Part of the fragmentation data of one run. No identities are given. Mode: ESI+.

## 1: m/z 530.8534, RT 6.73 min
mz  rel_int
89.0589  161
102.0714  32
131.0678  29
133.0908  56
177.1131  57
188.1044  43
211.2079  31
255.2304  999
256.2329  183
283.2647  33
298.1449  36
383.9635  28
401.2961  35
519.8565  59
522.3398  99
522.8393  59
528.3770  29
529.3378  108

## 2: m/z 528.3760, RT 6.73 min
mz  rel_int
77.0381  30
89.0602  124
133.0827  54
175.0969  32
177.1132  128
206.0359  32
227.1980  105
255.1694  36
255.2318  999
256.2357  179
309.1888  33
327.2022  41
417.7535  34
509.4077  70
519.8607  103
520.3576  55
525.3074  43
526.4320  82

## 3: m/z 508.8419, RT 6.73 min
mz  rel_int
89.0578  118
106.9094  27
133.0890  73
155.1012  78
189.1086  42
211.2050  42
253.2196  38
255.2317  999
256.2339  118
287.1389  28
287.1759  37
297.2355  29
375.1294  40
395.1615  35
447.2771  38
500.3311  49
507.2866  108
508.8380  43

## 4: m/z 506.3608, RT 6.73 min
mz  rel_int
87.0425  43
89.0576  103
123.1189  52
133.0829  78
145.1017  36
177.1131  39
188.1077  36
209.1915  39
210.1170  41
211.2072  74
221.1173  36
255.2302  999
256.2353  140
356.7650  37
387.2497  41
421.2455  38
497.8589  37
500.3182  54

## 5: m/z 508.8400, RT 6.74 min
mz  rel_int
85.1016  23
89.0599  120
133.0858  129
155.0994  42
188.1017  32
211.2057  75
221.1339  23
227.1992  58
232.1264  45
255.2311  999
256.2343  239
257.2294  27
497.8462  69
500.3232  37
500.8318  42
506.3247  25
507.2995  65
508.8382  92

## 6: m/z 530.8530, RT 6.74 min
mz  rel_int
89.0584  56
133.0863  111
162.1408  32
166.0977  32
175.0917  45
177.1133  142
178.1166  33
231.2122  52
253.2163  35
255.2315  999
256.2329  178
265.1609  63
303.1179  38
337.7350  56
522.8364  70
529.2966  33
529.3391  32
530.8550  48

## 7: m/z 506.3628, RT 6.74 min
mz  rel_int
85.1010  34
87.0419  34
89.0604  40
124.0786  27
133.0876  34
174.0767  45
177.1115  119
208.1398  28
211.2062  82
232.1351  36
254.1421  109
255.2306  999
256.2323  96
315.2152  34
395.2312  43
457.2745  31
498.3614  66
500.3201  29

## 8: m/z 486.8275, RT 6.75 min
mz  rel_int
85.0999  39
89.0596  112
95.0843  36
109.1007  49
133.0850  82
137.1297  43
150.1443  34
159.0925  23
166.0792  24
188.1053  49
211.2031  64
221.1280  39
255.2314  999
256.2350  61
293.1979  26
309.1969  47
377.2081  32
485.3043  59

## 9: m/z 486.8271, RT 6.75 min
mz  rel_int
85.1002  21
89.0597  121
95.0851  23
133.0854  110
144.0792  25
149.1326  30
166.0934  44
175.0967  22
188.1069  26
210.1160  20
211.2070  32
232.1272  35
255.2312  999
256.2353  128
362.2407  27
478.3173  42
478.8179  23
485.3030  91

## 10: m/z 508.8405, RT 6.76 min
mz  rel_int
89.0601  56
133.0867  81
144.0759  29
177.1108  28
211.2043  50
228.2025  43
255.2313  999
256.2353  134
276.1556  26
392.7571  25
447.2771  22
500.3225  66
500.8426  26
501.3254  44
506.3199  33
507.2908  70
508.8392  77

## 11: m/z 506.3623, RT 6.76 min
mz  rel_int
89.0592  58
117.0901  33
123.1169  29
133.0822  58
177.1120  47
188.1028  28
210.1164  43
211.2026  45
227.1994  62
232.1470  29
255.2299  999
256.2361  80
257.2408  26
327.2017  34
333.1784  30
377.2056  26
501.3351  29
503.2755  36

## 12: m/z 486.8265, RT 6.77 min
mz  rel_int
81.0694  33
89.0579  58
109.0986  23
133.0857  122
166.0901  35
177.1112  37
188.1064  28
210.1186  24
211.2027  27
232.1318  32
243.1541  21
254.1396  25
255.2317  999
256.2346  215
373.2226  25
427.2748  25
478.3113  22
478.8172  33

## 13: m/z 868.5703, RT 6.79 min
mz  rel_int
89.0585  16
255.2309  85
256.2338  66
257.2386  45
639.3544  13
864.6151  70
865.6164  36
868.5703  999

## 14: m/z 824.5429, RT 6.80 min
mz  rel_int
255.2315  66
256.2365  60
257.2378  37
595.3360  21
820.5909  32
821.5908  24
824.5434  999

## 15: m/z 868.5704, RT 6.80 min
mz  rel_int
255.2308  93
256.2328  78
257.2372  48
639.3611  32
864.6152  50
865.6260  28
868.5709  999

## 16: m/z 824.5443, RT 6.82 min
mz  rel_int
133.0835  14
255.2323  64
256.2357  53
257.2389  29
595.3282  18
820.5881  49
821.5955  27
824.5448  999

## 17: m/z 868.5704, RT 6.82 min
mz  rel_int
255.2323  156
256.2358  65
257.2399  48
258.2400  13
639.3638  17
779.5275  14
847.6139  13
864.6154  50
865.6102  17
866.5237  13
867.0421  13
868.5708  999

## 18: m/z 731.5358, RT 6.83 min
mz  rel_int
89.0595  47
133.0861  72
177.1113  26
255.2314  999
256.2353  181
713.5058  61
714.5068  21
731.5364  167

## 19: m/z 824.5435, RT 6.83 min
mz  rel_int
255.2327  75
256.2351  56
257.2413  19
595.3273  25
820.5936  41
821.5887  30
824.5448  999

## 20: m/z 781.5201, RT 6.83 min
mz  rel_int
779.5137  999
781.5201  109

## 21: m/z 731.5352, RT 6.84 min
mz  rel_int
89.0596  58
133.0852  65
177.1111  24
255.2315  999
256.2350  172
713.5057  101
714.5087  36
731.5358  293

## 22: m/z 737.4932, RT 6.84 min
mz  rel_int
735.4871  999
737.4935  101

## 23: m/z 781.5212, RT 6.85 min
mz  rel_int
779.5142  999
781.5214  106

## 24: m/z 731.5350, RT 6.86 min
mz  rel_int
89.0594  57
133.0855  54
177.1115  23
255.2313  999
256.2352  185
713.5031  64
714.5112  23
731.5355  174

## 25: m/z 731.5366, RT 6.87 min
mz  rel_int
89.0596  47
133.0855  64
177.1112  24
255.2316  999
256.2345  182
713.5049  66
731.5352  167

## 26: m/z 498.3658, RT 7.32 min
mz  rel_int
97.1019  42
133.0849  65
177.1141  60
221.1001  28
239.2306  47
254.1420  35
265.1671  30
283.1730  39
283.2622  999
284.2675  72
362.2144  28
479.3965  62
480.4046  30
481.2573  35
495.3193  63
495.5679  68
496.3325  46
496.4124  54

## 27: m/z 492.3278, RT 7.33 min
mz  rel_int
81.0691  50
87.0427  50
97.1024  62
131.1111  46
149.1207  74
166.0831  46
177.1123  58
210.1146  79
221.2238  52
240.2342  62
258.1461  52
265.1873  53
283.2612  999
284.2682  172
285.2740  45
319.8311  53
327.2890  45
489.8480  56

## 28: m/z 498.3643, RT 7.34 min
mz  rel_int
89.0575  51
133.0858  79
144.0753  34
166.0901  23
177.1103  41
188.1004  22
232.1278  43
239.2356  33
254.1473  33
283.2625  999
284.2672  140
320.1810  23
373.2140  35
489.8461  26
492.3307  79
495.3300  24
495.5647  33
496.3366  29

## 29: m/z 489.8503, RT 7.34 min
mz  rel_int
85.0982  42
89.0585  162
102.0681  70
133.0864  67
151.1536  32
177.1135  64
178.1137  33
239.2388  32
243.1546  48
244.1633  35
265.1692  39
283.2616  999
284.2667  144
307.1691  34
353.2244  43
474.3686  38
487.3231  79
488.3202  47

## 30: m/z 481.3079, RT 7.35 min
mz  rel_int
83.0840  34
87.0435  25
89.0590  62
90.0672  25
95.0844  29
133.0856  164
177.1096  59
239.2363  75
283.1753  45
283.2633  913
284.2631  180
285.2699  19
470.3105  38
478.8184  26
479.3367  36
481.3054  999

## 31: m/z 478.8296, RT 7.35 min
mz  rel_int
87.0467  40
89.0596  94
95.0832  35
97.1018  42
115.0744  26
121.0953  23
133.0843  129
174.0743  26
177.1095  86
199.0803  33
239.1493  24
239.2379  59
283.2630  999
284.2274  28
284.2638  176
288.1549  25
459.0894  26
470.3173  35

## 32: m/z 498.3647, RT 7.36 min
mz  rel_int
87.0440  32
89.0590  47
95.0854  26
109.1009  27
133.0867  64
141.0263  20
221.1390  31
232.1292  23
283.1867  21
283.2246  30
283.2621  999
284.2663  197
362.2214  26
492.3312  57
492.8417  20
495.5645  44
496.3076  29

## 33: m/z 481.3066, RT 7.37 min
mz  rel_int
89.0599  66
90.0617  16
109.1058  13
123.1169  15
124.0808  15
124.1177  17
133.0870  54
177.1106  35
178.1176  13
221.1434  27
239.2355  53
283.2632  584
284.2638  138
285.2721  29
470.3169  30
478.8258  20
479.3067  23
481.3076  999

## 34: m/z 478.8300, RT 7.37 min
mz  rel_int
83.0850  30
89.0594  72
133.0853  81
144.0765  42
177.1153  21
215.2598  25
232.1311  27
239.2403  36
254.1376  43
283.2621  999
284.2680  182
420.6516  20
470.3149  40
470.8103  28

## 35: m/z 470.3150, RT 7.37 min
mz  rel_int
85.1013  49
89.0590  128
123.1171  41
133.0893  130
177.1067  36
214.1382  40
239.2415  84
265.1652  59
283.0820  35
283.1708  53
283.2634  999
283.3491  35
284.2675  187
297.2275  36
351.1967  35
377.2151  37
415.3694  63
467.2852  36

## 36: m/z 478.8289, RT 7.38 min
mz  rel_int
89.0601  54
95.0906  41
123.1183  56
133.0817  188
134.0845  40
166.0893  36
177.1101  104
232.1290  114
239.2391  132
271.2300  46
283.2615  999
284.2628  191
340.2082  38
394.1653  43
436.4252  36
453.9689  39
459.1779  55
470.8137  48

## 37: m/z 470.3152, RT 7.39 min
mz  rel_int
81.0734  54
89.0569  97
90.9766  51
113.0044  86
166.0871  125
177.1165  113
227.1986  66
247.2028  52
283.2252  63
283.2623  999
284.2682  235
307.2200  59
307.2684  56
385.3375  58
403.2230  59
434.2788  58
467.2859  61
467.5270  64

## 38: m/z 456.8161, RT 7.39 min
mz  rel_int
83.0858  41
89.0600  99
128.1460  58
133.0843  207
175.1519  56
177.1100  92
193.1639  41
239.2318  83
243.1019  43
265.1626  50
283.2621  999
284.2893  50
289.0799  49
327.2845  67
409.1777  38
411.2802  47
416.2598  41
447.9675  70

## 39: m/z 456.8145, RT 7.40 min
mz  rel_int
89.0610  274
95.0830  76
108.0562  55
133.0830  180
146.0929  65
177.1129  116
179.0939  53
196.0850  63
217.1987  65
221.1949  65
239.2370  170
252.0733  57
283.1393  69
283.2628  999
284.2637  233
308.2621  49
319.3029  67
350.3100  72

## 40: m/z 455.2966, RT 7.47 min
mz  rel_int
99.0800  83
109.0989  62
120.0814  65
131.0718  71
284.2686  77
339.2611  130
395.7370  189
396.1821  56
420.1319  71
455.2997  999

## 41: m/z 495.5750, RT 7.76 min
mz  rel_int
85.1017  296
87.0452  134
103.9286  225
133.0795  115
177.1078  229
184.0681  110
214.2131  153
251.0463  119
283.2605  277
374.3199  167
436.3704  115
452.6962  134
467.3630  182
478.3851  172
493.3208  158
493.3713  115
493.4289  153
495.5729  999

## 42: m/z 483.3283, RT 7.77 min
mz  rel_int
81.0678  38
89.0339  41
107.0893  30
184.2093  32
284.2657  41
313.2732  30
368.4167  27
403.3286  41
413.6928  41
436.3620  27
466.4204  41
471.8835  35
480.2271  55
481.2294  42
481.2608  41
481.3517  999
481.5530  110
483.3286  328

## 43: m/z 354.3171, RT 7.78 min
mz  rel_int
97.0908  78
103.0565  68
107.0525  164
129.0617  105
131.0873  96
147.0863  102
149.0954  78
163.0890  109
211.1914  81
225.2012  59
304.9183  158
313.2734  81
314.2859  62
329.2818  87
331.3016  999
332.3116  84
352.1678  56
354.3190  323

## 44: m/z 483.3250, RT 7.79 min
mz  rel_int
89.0614  58
95.0848  55
135.1196  39
139.1470  43
140.0371  30
187.0821  24
209.2278  43
226.1732  36
227.0351  37
259.1162  28
420.7277  42
420.9454  30
464.3649  37
480.5486  117
481.3497  999

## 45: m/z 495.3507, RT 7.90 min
mz  rel_int
87.0408  50
89.0604  317
131.0670  27
133.0849  243
154.9121  27
171.1353  44
177.0916  34
177.1122  80
199.1281  39
221.1332  57
243.1573  27
255.2363  24
265.1585  24
267.2688  47
311.2941  999
312.2987  193
313.3027  33
362.2213  32

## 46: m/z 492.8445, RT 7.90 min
mz  rel_int
81.0709  38
89.0598  82
97.0941  37
133.0880  198
135.1149  53
171.1395  60
177.1158  142
178.1264  37
219.1152  46
221.1338  39
224.1212  35
227.1987  56
279.2414  34
311.2938  999
312.2993  303
372.2319  33
399.2807  34
417.3708  34

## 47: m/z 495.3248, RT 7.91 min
mz  rel_int
78.0342  17
83.0850  19
87.0428  23
89.0602  186
123.1215  16
124.0804  19
133.0843  161
171.1355  17
177.1120  135
221.1369  34
227.1979  23
267.2695  52
283.1698  19
311.2946  795
312.2994  146
313.3130  19
484.3297  16
495.3216  999

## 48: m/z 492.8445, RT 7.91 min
mz  rel_int
80.0546  32
89.0595  162
103.0769  27
109.0991  27
124.0782  28
130.8702  28
133.0877  79
171.0057  32
177.1123  58
199.1263  25
227.1995  67
270.3159  28
297.2651  33
311.1921  30
311.2936  999
312.2986  176
313.2987  41
485.8575  27

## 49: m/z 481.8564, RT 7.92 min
mz  rel_int
89.0569  62
117.0907  93
121.1007  45
144.0771  47
166.0852  54
177.1124  121
183.2115  70
210.1231  51
221.1400  64
237.0997  53
311.2944  999
312.2470  57
312.3003  134
313.2897  47
419.2327  47
463.3975  59
480.2485  53
480.3048  67

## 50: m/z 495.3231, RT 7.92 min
mz  rel_int
89.0600  80
97.1001  13
107.0677  11
133.0855  92
177.1092  25
188.1039  16
221.1392  12
227.2051  14
228.2108  12
232.1259  15
254.1409  11
265.1689  13
267.2692  29
268.2758  11
311.2936  494
312.2953  115
492.8434  18
495.3226  999

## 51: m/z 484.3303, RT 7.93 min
mz  rel_int
87.0394  48
95.0856  38
113.1380  38
133.0835  129
137.1319  44
157.1029  59
166.0898  87
174.1425  43
267.2597  59
287.1411  43
299.7343  37
309.1948  48
311.2928  999
312.2977  179
315.1861  40
321.7365  39
421.2383  103
481.3022  84

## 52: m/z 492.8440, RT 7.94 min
mz  rel_int
89.0574  52
99.0808  22
133.0829  88
166.0835  20
177.1118  35
188.1028  21
207.1225  24
210.1187  27
267.2675  63
311.2949  999
312.2948  261
343.2459  51
351.1999  35
449.8460  21
479.3925  22
481.2589  25
484.3304  49
484.8226  31

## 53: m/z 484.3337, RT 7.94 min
mz  rel_int
81.0732  82
85.1049  52
97.1034  81
133.0886  132
144.0744  49
151.1501  43
166.0906  101
177.1124  77
188.1052  104
210.1114  51
232.1306  81
240.0545  77
267.2623  93
311.2956  999
312.3019  317
313.2955  65
359.1978  43
481.5417  43

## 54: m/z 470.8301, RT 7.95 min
mz  rel_int
80.0534  63
89.0581  307
133.0878  201
134.0875  57
155.0997  61
177.1091  108
199.1321  69
200.2093  83
267.2685  161
311.2957  999
312.2977  240
329.6951  63
397.2460  57
451.3227  57
457.3205  65
462.3119  55
468.5414  132
470.8314  57

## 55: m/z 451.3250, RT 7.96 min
mz  rel_int
89.0583  440
98.9019  96
133.0866  361
141.1366  65
161.0648  92
171.1393  94
177.1088  181
190.1025  70
213.9257  57
218.0999  59
221.1353  129
227.1906  81
227.2034  88
235.1816  65
239.1495  65
267.2705  77
311.2970  999
312.2940  240

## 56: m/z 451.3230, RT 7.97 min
mz  rel_int
89.0632  124
117.0925  85
131.0688  106
133.0643  74
133.0849  481
135.0997  74
139.1453  85
149.1254  79
152.0546  87
177.1080  233
199.1226  79
311.2934  999
311.8127  79
312.2990  264
318.1916  85
417.3353  85
449.1953  116
449.3649  98

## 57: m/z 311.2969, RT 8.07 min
mz  rel_int
83.0862  41
87.0397  21
88.0767  15
95.0859  18
119.0071  13
211.1507  18
217.0120  18
252.9529  25
257.2728  11
268.2984  17
309.1306  11
311.2939  999

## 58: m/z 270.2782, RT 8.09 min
mz  rel_int
84.0807  62
97.1003  80
123.1222  86
137.9606  71
194.8723  66
270.2756  999

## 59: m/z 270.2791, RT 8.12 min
mz  rel_int
84.0825  49
85.1050  68
86.1040  58
222.0523  33
270.2807  999

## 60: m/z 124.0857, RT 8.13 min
mz  rel_int
123.0919  117
124.0366  117
124.0858  999

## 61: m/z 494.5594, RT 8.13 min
mz  rel_int
87.0432  255
89.0606  337
184.0731  255
197.1930  255
242.2841  325
311.2952  999
312.2959  221
317.3034  267
364.0965  244
367.7308  430
369.2024  337
396.8743  302
462.3768  232
477.3792  279
491.3760  279
491.7008  232
491.8073  267

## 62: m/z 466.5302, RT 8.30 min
mz  rel_int
117.0909  44
177.1135  68
228.2349  37
308.2451  56
350.0316  75
358.2071  61
399.7930  49
431.2278  72
464.5337  37
466.5332  999

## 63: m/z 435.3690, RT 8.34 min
mz  rel_int
85.0995  47
98.9846  999
193.0967  49
194.9920  51
197.0124  49
199.1696  68
229.9974  187
231.0169  45
247.0060  58
248.9901  49
267.1698  105
268.0890  122
281.1010  54
283.0898  41
307.2635  41
321.1471  70
362.2498  49
433.3082  76

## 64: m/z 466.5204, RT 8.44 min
mz  rel_int
85.1020  772
101.0605  704
113.1345  840
115.0759  658
177.1080  522
181.0529  727
224.0616  613
227.2022  772
234.1391  568
238.1259  568
259.1411  999
264.8564  477
357.0297  500
359.2675  590
379.3058  795
438.3164  568
448.2835  545
464.3046  613

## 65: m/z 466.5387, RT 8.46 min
mz  rel_int
85.1003  51
126.0179  47
225.0372  60
297.1232  37
299.0677  43
345.8373  49
365.0801  54
403.8123  31
422.3561  68
443.6990  35
463.0371  39
463.7648  56
464.2619  93
466.5360  999

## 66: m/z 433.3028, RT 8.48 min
mz  rel_int
98.9844  999
116.9895  69
123.1176  79
141.1256  69
166.0827  69
196.9317  92
197.0081  100
198.9870  61
211.9889  74
216.9807  74
225.0468  61
243.1458  72
267.1750  64
268.1771  59
385.2268  56
403.3565  59
431.2968  82
433.3014  213

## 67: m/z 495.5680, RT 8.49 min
mz  rel_int
85.1005  44
98.9843  91
115.0757  44
116.9961  44
183.1812  53
205.1017  55
232.1315  50
242.2829  86
242.9284  61
268.2974  89
270.3116  47
279.0016  50
307.1110  53
433.3438  61
468.6620  45
493.2245  58
493.3129  50
495.5670  999

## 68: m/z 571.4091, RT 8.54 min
mz  rel_int
87.0398  53
89.0579  53
117.0865  118
159.1308  53
173.1521  73
220.7447  53
225.0421  53
243.1687  61
255.1560  75
265.2104  55
273.2009  59
275.1049  105
282.2765  61
351.1828  53
369.3222  64
494.3945  61
538.4412  57
569.4037  999

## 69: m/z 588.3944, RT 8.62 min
mz  rel_int
87.0425  79
89.0596  251
115.0779  91
133.0870  150
175.1313  212
200.1301  85
227.2003  999
228.2053  133
255.2243  87
256.2346  83
301.1974  81
427.3279  83
558.0214  81
585.3942  125
585.4311  93
585.9100  307
586.0568  139
586.4241  253

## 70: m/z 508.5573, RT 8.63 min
mz  rel_int
115.0747  373
154.0720  433
174.1091  421
199.0861  337
207.0728  349
228.2149  445
253.1972  325
254.1368  409
256.2650  999
276.1064  361
285.2971  301
340.3574  361
385.3610  337
455.8504  397
492.3510  301
492.4479  385
493.1766  361
505.3310  385

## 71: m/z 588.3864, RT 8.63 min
mz  rel_int
99.0799  126
117.0893  118
133.0876  76
177.1092  47
183.1706  90
205.1282  52
227.1988  819
228.2042  138
257.1787  65
301.1991  64
359.2131  52
558.0103  72
578.4363  57
585.3926  51
585.9013  122
585.9689  49
586.4165  152
588.3853  999

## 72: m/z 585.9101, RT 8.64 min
mz  rel_int
117.0930  88
133.0834  86
181.9486  57
199.1723  100
227.2000  999
228.2061  234
233.1614  58
240.8795  57
245.9448  63
255.2322  118
311.2939  75
317.2324  52
377.2129  60
485.3320  58
486.3447  55
558.0063  65
582.3516  88
585.9092  341

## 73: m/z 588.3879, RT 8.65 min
mz  rel_int
95.9354  61
98.9839  60
101.0967  53
108.0882  141
109.1031  63
175.1350  123
199.1666  103
227.2002  999
301.2030  63
309.2833  88
310.3078  70
421.2493  57
560.9869  71
585.4062  93
585.9071  211
586.0428  78
586.4048  278
588.3840  849

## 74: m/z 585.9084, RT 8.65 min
mz  rel_int
95.0842  99
115.0676  73
115.1014  65
117.0926  132
183.1376  58
226.1759  67
227.2016  999
228.1996  134
255.2307  177
283.2630  119
284.2694  63
305.2219  67
322.7327  106
359.2840  87
413.9680  89
553.7615  58
583.4218  99
585.9026  391

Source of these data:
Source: Homo sapiens
Acquired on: maXis impact HD
Study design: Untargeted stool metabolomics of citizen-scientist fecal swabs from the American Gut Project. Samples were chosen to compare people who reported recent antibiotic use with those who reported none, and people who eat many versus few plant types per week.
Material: stool (fecal swab)
Method: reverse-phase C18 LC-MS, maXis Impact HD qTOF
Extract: 90% ethanol-water
Data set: American Gut Phase 1 - Metabolomics
